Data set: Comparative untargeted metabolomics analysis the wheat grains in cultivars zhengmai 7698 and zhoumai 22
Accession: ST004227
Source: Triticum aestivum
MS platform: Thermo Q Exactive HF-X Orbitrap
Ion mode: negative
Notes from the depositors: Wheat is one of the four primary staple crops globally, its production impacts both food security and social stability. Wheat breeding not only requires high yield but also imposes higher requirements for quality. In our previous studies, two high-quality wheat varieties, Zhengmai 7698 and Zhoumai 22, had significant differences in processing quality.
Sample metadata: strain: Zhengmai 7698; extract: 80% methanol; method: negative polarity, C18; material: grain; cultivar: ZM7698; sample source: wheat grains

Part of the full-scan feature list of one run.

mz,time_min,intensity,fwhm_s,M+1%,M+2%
717.3317,8.80,2.0e6,6,35,-
399.3479,8.80,1.9e6,12,30,-
441.2528,8.81,7.7e6,6,23,-
387.2906,8.81,1.6e6,8,-,-
408.2757,8.81,1.4e6,5,30,-
913.5900,8.82,2.6e6,23,58,21
961.6015,8.82,1.1e6,23,-,-
297.2435,8.83,7.9e6,5,19,-
295.2279,8.83,2.7e6,5,-,-
365.2309,8.83,2.5e6,5,21,-
490.2938,8.83,2.4e6,5,-,-
442.8942,8.83,2.0e6,133,-,-
965.5541,8.83,1.7e6,27,-,-
1100.5235,8.83,1.2e6,35,54,-
860.8480,8.84,2.0e6,59,-,-
1032.5378,8.84,1.9e6,27,48,19
363.2154,8.84,1.1e6,5,-,-
515.3226,8.85,7.4e6,4,30,-
390.2864,8.85,3.7e6,5,22,-
928.8356,8.85,1.2e6,60,-,-
426.9234,8.85,1.0e6,61,-,-
724.8732,8.86,6.6e6,76,-,-
485.2791,8.86,3.8e6,5,26,-
792.8609,8.86,3.7e6,74,-,-
699.3817,8.86,2.8e6,4,36,-
718.8564,8.86,2.7e6,125,-,-
629.3158,8.86,2.2e6,4,25,-
653.3766,8.86,2.1e6,4,-,-
786.8438,8.86,1.8e6,105,-,-
534.3025,8.86,1.7e6,12,32,-
253.0928,8.86,1.6e6,5,-,-
551.2998,8.86,1.3e6,4,-,-
293.2123,8.86,1.2e6,5,-,-
355.3218,8.87,4.9e6,14,-,-
306.0767,8.87,2.1e6,5,-,-
494.9112,8.87,1.0e6,63,-,-
362.9410,8.88,1.8e6,142,20,-
318.9521,8.89,1.4e6,130,-,-
635.4170,8.90,2.6e6,11,42,-
438.2628,8.90,2.6e6,5,22,-
526.3152,8.90,1.9e6,5,25,-
356.3253,8.90,1.2e6,14,-,-
389.3063,8.91,2.5e6,5,27,-
597.2922,8.92,3.0e6,8,32,-
657.8890,8.93,1.3e6,61,43,-
655.4224,8.93,1.1e6,4,35,-
387.2180,8.95,1.3e6,5,-,-
397.3686,8.95,1.2e6,19,-,-
573.3310,8.95,1.0e6,5,-,-
663.2769,8.96,3.4e6,6,28,-
313.2749,8.96,2.4e6,9,-,-
731.2644,8.96,1.2e6,4,-,-
538.3151,8.97,8.1e6,7,30,6
768.2937,8.97,6.5e6,6,39,13
972.2555,8.97,2.9e6,7,-,-
1345.8930,8.97,2.5e6,6,74,75
1040.2427,8.97,2.1e6,6,41,-
505.2573,8.97,1.7e6,6,-,-
606.3031,8.97,1.3e6,5,-,-
221.6211,8.97,1.3e6,7,-,-
1108.2306,8.97,1.3e6,6,50,-
836.2808,8.98,5.2e6,6,30,-
323.1897,8.98,5.1e6,6,20,-
904.2685,8.98,3.8e6,7,36,-
1063.5983,8.98,3.5e6,3,63,18
1131.5860,8.98,2.6e6,5,54,-
1083.6630,8.98,2.4e6,4,51,-
1020.1780,8.98,2.0e6,5,29,-
1151.6498,8.98,1.6e6,4,49,-
1219.6369,8.98,1.2e6,3,41,-
300.9907,8.98,1.0e6,8,-,-
975.5461,8.99,5.4e6,4,49,16
554.3016,8.99,2.2e6,7,25,29
1199.5725,8.99,1.7e6,3,47,-
606.2372,8.99,1.7e6,5,27,-
628.2194,8.99,1.3e6,5,-,-
602.2244,8.99,1.2e6,5,-,-
634.2352,8.99,1.2e6,5,-,-
651.4117,9.00,6.6e6,5,48,10
1257.8394,9.00,5.9e6,5,63,62
953.5635,9.00,4.0e6,4,42,-
534.2369,9.00,3.6e6,5,26,29
952.1903,9.00,2.7e6,8,31,-
1043.5322,9.00,2.4e6,4,55,-
457.2960,9.00,2.3e6,5,20,-
1111.5197,9.00,2.0e6,3,46,-
1267.5598,9.00,1.4e6,5,49,-
674.2233,9.00,1.2e6,7,-,-
670.2122,9.00,1.2e6,6,-,-
459.2756,9.00,1.1e6,4,-,-
560.2314,9.00,1.1e6,8,-,-
973.2586,9.00,1.1e6,6,-,-
816.2161,9.01,6.5e6,9,29,8
884.2033,9.01,4.0e6,8,46,-
992.6078,9.01,2.5e6,4,68,-
1325.8261,9.01,1.3e6,6,93,76
196.0373,9.01,1.2e6,5,-,-
696.2065,9.01,1.1e6,5,-,-
433.2361,9.02,6.1e6,5,25,-
678.2253,9.02,3.0e6,5,23,-
746.2129,9.02,1.5e6,6,-,-
816.5326,9.02,1.4e6,32,47,65
610.2378,9.03,6.3e6,5,34,-
551.2995,9.03,5.6e6,5,32,33
697.3031,9.03,2.7e6,5,33,-
393.1719,9.03,2.5e6,9,-,-
476.2260,9.03,1.8e6,8,-,-
584.2987,9.03,1.7e6,9,-,-
605.3544,9.03,1.3e6,3,-,-
253.0927,9.04,6.3e6,5,-,-
257.2121,9.04,6.3e6,5,17,-
558.2815,9.04,3.7e6,5,31,-
1342.8886,9.04,1.5e6,5,94,74
767.3691,9.05,4.3e6,5,39,15
397.1351,9.05,3.8e6,5,21,-
835.3558,9.05,2.1e6,5,38,-
415.1455,9.05,1.5e6,5,-,-
626.2691,9.05,1.2e6,5,-,-
312.2908,9.05,1.2e6,17,-,-
895.5519,9.06,6.8e6,25,-,-
686.4768,9.06,1.3e6,23,-,-
301.2383,9.06,1.3e6,4,-,-
369.2757,9.07,3.9e6,5,20,-
443.3010,9.07,1.4e6,5,-,-
489.3068,9.08,4.7e6,4,-,-
725.3977,9.08,2.9e6,4,34,-
1098.5102,9.08,2.2e6,22,-,-
1030.5234,9.09,3.5e6,22,-,-
643.2483,9.09,3.3e6,6,38,-
711.2356,9.09,2.4e6,5,30,-
429.1538,9.09,1.9e6,5,-,-
497.1419,9.09,1.9e6,5,-,-
413.2100,9.09,1.8e6,6,-,-
679.3911,9.09,1.8e6,5,42,-
336.2544,9.09,1.7e6,4,-,-
565.1288,9.09,1.5e6,5,-,-
380.2807,9.09,1.5e6,4,-,-
779.2238,9.09,1.3e6,5,-,-
962.5357,9.10,5.6e6,22,58,-
401.3424,9.11,6.1e6,11,30,-
1166.4975,9.11,1.6e6,22,67,-
325.2748,9.11,1.6e6,12,-,-
341.1089,9.11,1.4e6,5,-,-
1234.4846,9.11,1.3e6,22,-,-
647.2723,9.11,1.3e6,5,47,-
557.2734,9.11,1.1e6,5,-,-
625.3444,9.12,2.2e6,6,31,-
447.3480,9.12,1.0e6,11,-,-
121.0283,9.12,6.7e6,11,-,-
588.2534,9.12,1.7e6,4,24,-
656.2414,9.12,1.0e6,5,-,-
317.9513,9.13,3.2e6,149,-,-
402.2415,9.13,2.3e6,6,27,-
579.3387,9.13,2.0e6,6,33,-
363.2155,9.13,1.5e6,5,-,-
1099.5129,9.13,1.3e6,21,-,-
466.2939,9.14,7.6e6,5,23,6
295.2278,9.14,5.5e6,5,22,-
1031.5264,9.14,1.8e6,23,-,-
339.2152,9.15,5.2e6,4,20,-
594.3031,9.15,1.8e6,5,-,-
501.2236,9.17,1.3e6,4,-,-
433.2360,9.18,8.3e6,5,21,-
790.5608,9.18,1.1e6,5,-,-
1482.8687,9.18,1.0e6,7,82,-
769.2973,9.19,6.1e6,9,-,-
905.2721,9.19,3.1e6,10,-,-
622.2900,9.19,2.7e6,6,25,33
1356.6149,9.19,2.6e6,6,-,-
1413.8796,9.19,2.5e6,8,94,60
762.2759,9.19,1.2e6,8,-,-
564.5903,9.20,2.5e6,3,47,-
608.3577,9.20,2.3e6,5,32,-
1424.6026,9.20,2.1e6,5,33,-
537.3279,9.20,2.0e6,5,34,-
221.6237,9.20,1.9e6,7,-,-
504.5287,9.20,1.3e6,3,-,-
459.2965,9.21,3.7e6,7,32,-
702.3122,9.21,2.9e6,8,-,-
225.0072,9.21,2.4e6,6,-,-
630.3087,9.21,2.0e6,5,38,-
1023.6424,9.21,1.8e6,3,54,-
141.0822,9.21,1.7e6,6,-,-
120.4073,9.21,1.7e6,5,-,-
690.2768,9.21,1.4e6,8,-,-
1233.8400,9.21,1.3e6,12,-,-
1491.5858,9.21,1.3e6,6,73,-
141.0858,9.21,1.3e6,6,-,-
415.2258,9.21,1.2e6,7,-,-
459.2520,9.21,1.2e6,6,-,-
1073.6339,9.21,1.1e6,3,-,-
300.9929,9.21,1.0e6,6,-,-
505.2577,9.22,5.9e6,6,33,-
1355.6116,9.22,4.8e6,6,-,-
572.2966,9.22,2.8e6,8,-,-
299.0262,9.22,2.5e6,6,-,-
224.0688,9.22,2.4e6,6,-,-
373.0450,9.22,2.3e6,6,-,-
225.0249,9.22,2.2e6,6,-,-
767.4888,9.22,2.0e6,30,-,-
